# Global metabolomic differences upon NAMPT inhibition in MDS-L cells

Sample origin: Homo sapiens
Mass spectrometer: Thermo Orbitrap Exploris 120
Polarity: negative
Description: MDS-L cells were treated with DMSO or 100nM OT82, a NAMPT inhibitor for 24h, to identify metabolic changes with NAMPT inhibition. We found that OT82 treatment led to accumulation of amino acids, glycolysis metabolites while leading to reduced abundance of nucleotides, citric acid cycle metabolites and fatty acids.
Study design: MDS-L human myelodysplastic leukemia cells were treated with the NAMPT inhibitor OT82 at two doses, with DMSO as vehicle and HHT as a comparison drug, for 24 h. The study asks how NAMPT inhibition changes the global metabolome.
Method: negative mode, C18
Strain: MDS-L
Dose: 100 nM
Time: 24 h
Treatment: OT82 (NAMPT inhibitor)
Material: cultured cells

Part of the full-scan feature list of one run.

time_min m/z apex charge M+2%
3.12 220.968 3.5e4 - -
3.12 345.155 2.7e4 - -
3.12 862.553 3.5e4 - -
3.12 716.523 3.3e4 - -
3.12 199.170 2.8e4 - -
3.13 141.924 6.1e4 - -
3.13 242.176 4.1e4 - -
3.13 383.296 3.9e4 - -
3.13 338.761 2.7e4 - -
3.13 512.362 2.1e5 - -
3.13 130.957 4.4e4 - -
3.13 68.002 4.2e4 - -
3.13 288.778 3.8e4 - -
3.13 539.326 3.5e4 - -
3.13 149.945 3.5e4 - -
3.13 119.976 3.2e4 - -
3.14 162.914 1.1e5 - -
3.14 535.403 9.0e4 - -
3.14 79.018 3.9e4 - -
3.14 618.485 3.9e4 - -
3.14 136.991 3.4e4 - -
3.14 285.098 2.8e4 - -
3.14 519.391 1.9e5 - -
3.14 474.388 7.8e4 - -
3.14 196.029 6.4e4 - -
3.14 613.560 5.3e4 - -
3.14 572.482 4.8e4 - -
3.14 417.211 4.5e4 - -
3.14 654.441 4.0e4 - -
3.14 371.138 3.8e4 - -
3.14 395.293 3.7e4 - -
3.14 253.217 3.5e4 - -
3.14 84.009 3.4e4 - -
3.14 818.591 3.3e4 - -
3.14 760.512 2.6e4 - -
3.14 470.261 4.0e4 - -
3.14 329.161 3.6e4 - -
3.15 185.045 3.9e4 - -
3.15 317.161 3.2e4 - -
3.15 571.326 3.2e4 - -
3.15 137.024 3.2e4 - -
3.15 681.480 3.1e4 - -
3.15 166.023 2.7e4 - -
3.15 155.071 3.7e4 - -
3.15 116.893 3.5e4 - -
3.15 117.020 3.3e4 - -
3.15 116.963 3.1e4 - -
3.16 417.322 5.5e4 - -
3.16 655.457 4.6e4 - -
3.16 315.109 3.2e4 - -
3.16 103.957 3.0e4 - -
3.16 680.550 2.8e4 - -
3.16 425.258 2.6e4 - -
3.16 570.331 2.6e4 - -
3.16 163.040 5.6e4 - -
3.16 169.087 3.8e4 - -
3.16 172.958 3.2e4 - -
3.16 145.039 2.9e4 - -
3.16 299.114 2.8e4 - -
3.16 182.989 2.8e4 - -
3.16 285.134 2.7e4 - -
3.17 147.019 4.6e4 - -
3.17 239.092 2.9e4 - -
3.17 321.211 4.1e4 - -
3.17 157.872 3.9e4 - -
3.17 222.121 3.4e4 - -
3.18 392.317 6.1e4 - -
3.18 171.832 5.9e4 - -
3.18 113.061 4.7e4 - -
3.18 199.098 4.4e4 - -
3.18 654.461 3.5e4 - -
3.18 73.030 3.5e4 - -
3.18 210.044 3.1e4 - -
3.18 187.134 2.6e4 - -
3.18 525.201 2.6e4 - -
3.18 883.534 4.7e4 - -
3.18 96.009 3.5e4 - -
3.18 469.283 2.9e4 - -
3.18 122.024 2.9e4 - -
3.18 755.527 2.8e4 - -
3.19 116.964 3.0e4 - -
3.20 307.264 8.4e4 - -
3.20 596.526 3.5e4 - -
3.20 313.078 4.1e4 - -
3.20 551.362 4.0e4 - -
3.20 392.284 3.2e4 - -
3.20 257.067 2.7e4 - -
3.21 422.328 3.8e4 - -
3.21 317.124 3.7e4 - -
3.21 202.906 3.2e4 - -
3.21 417.211 3.2e4 - -
3.22 102.957 4.5e4 - -
3.22 450.297 2.8e4 - -
3.22 156.001 2.7e4 - -
3.23 561.438 2.8e4 - -
3.23 171.832 5.1e4 - -
3.23 513.365 4.1e4 - -
3.23 221.801 3.6e4 - -
3.23 116.953 2.9e4 - -
3.23 121.039 2.6e4 - -
3.24 599.544 6.2e4 - -
3.24 600.547 4.2e4 - -
3.24 247.082 2.9e4 - -
3.24 761.560 2.7e4 - -
3.24 468.282 2.6e4 - -
3.24 221.067 3.3e4 - -
3.24 157.872 2.7e4 - -
3.25 116.964 3.7e4 - -
3.25 163.912 3.5e4 - -
3.25 201.041 2.6e4 - -
3.25 351.252 2.7e4 - -
3.26 429.214 4.4e4 - -
3.26 137.941 3.0e4 - -
3.26 143.021 2.9e4 - -
3.26 83.025 2.0e5 - -
3.26 227.074 4.9e4 - -
3.27 95.025 2.9e4 - -
3.28 117.020 3.6e4 - -
3.28 95.952 4.0e4 - -
3.28 513.355 3.6e4 - -
3.28 612.385 3.3e4 - -
3.28 239.093 3.3e4 - -
3.28 199.170 3.0e4 - -
3.28 407.266 2.7e4 - -
3.28 680.550 2.6e4 - -
3.28 289.093 2.6e4 - -
3.28 393.278 1.3e5 1 -
3.28 227.129 4.8e4 - -
3.28 561.438 3.4e4 - -
3.28 320.190 3.1e4 - -
3.29 417.322 2.9e5 1 -
3.29 276.058 3.9e4 - -
3.29 403.306 3.1e4 - -
3.29 316.779 2.7e4 - -
3.29 139.007 2.7e4 - -
3.30 135.895 2.7e5 - -
3.30 180.034 1.2e5 - -
3.30 366.221 5.3e4 - -
3.30 538.377 3.9e4 - -
3.30 762.584 3.7e4 - -
3.30 536.406 3.6e4 - -
3.30 345.155 3.1e4 - -
3.30 160.869 3.1e4 - -
3.30 84.009 3.1e4 - -
3.30 171.832 5.3e4 - -
3.30 750.544 4.3e4 - -
3.30 395.275 4.2e4 - -
3.30 764.523 4.2e4 - -
3.30 213.186 3.2e4 - -
3.30 210.044 3.0e4 - -
3.30 701.539 2.7e4 - -
3.31 163.040 4.0e4 - -
3.31 207.012 3.7e4 - -
3.31 155.035 3.3e4 - -
3.31 116.945 3.2e4 - -
3.31 218.858 3.0e4 - -
3.31 149.945 2.9e4 - -
3.31 333.280 6.1e4 - -
3.31 217.108 4.5e4 - -
3.31 173.118 3.2e4 - -
3.31 117.020 2.6e4 - -
3.32 118.970 9.6e4 - -
3.32 99.045 4.9e4 - -
3.32 83.050 4.1e4 - -
3.32 177.913 2.8e4 - -
3.32 329.160 2.8e4 - -
3.32 373.297 4.3e4 - -
3.32 525.201 4.3e4 - -
3.32 297.280 3.6e4 - -
3.32 285.098 3.5e4 - -
3.32 285.134 3.2e4 - -
3.32 249.985 4.6e4 - -
3.33 171.832 5.2e4 - -
3.33 157.872 3.2e4 - -
3.33 82.029 2.8e4 - -
3.33 351.252 3.6e4 - -
3.33 243.160 3.0e4 - -
3.33 716.524 2.6e4 - -
3.34 569.329 9.1e4 - -
3.34 702.597 8.7e4 - -
3.34 367.270 5.4e4 - -
3.34 302.073 4.9e4 - -
3.34 746.513 4.7e4 - -
3.34 590.339 4.4e4 - -
3.34 551.362 4.1e4 - -
3.34 680.549 4.0e4 - -
3.34 742.539 3.6e4 - -
3.34 513.366 3.2e4 - -
3.34 241.075 3.1e4 - -
3.34 315.109 3.0e4 - -
3.34 443.260 2.7e4 - -
3.34 275.114 2.7e4 - -
3.34 731.436 2.7e4 - -
3.34 678.552 7.5e4 - -
3.34 599.544 7.4e4 1 -
3.34 163.040 5.4e4 - -
3.34 185.046 3.8e4 - -
3.34 139.945 3.3e4 - -
3.34 71.014 3.1e4 - -
3.34 840.576 2.6e4 - -
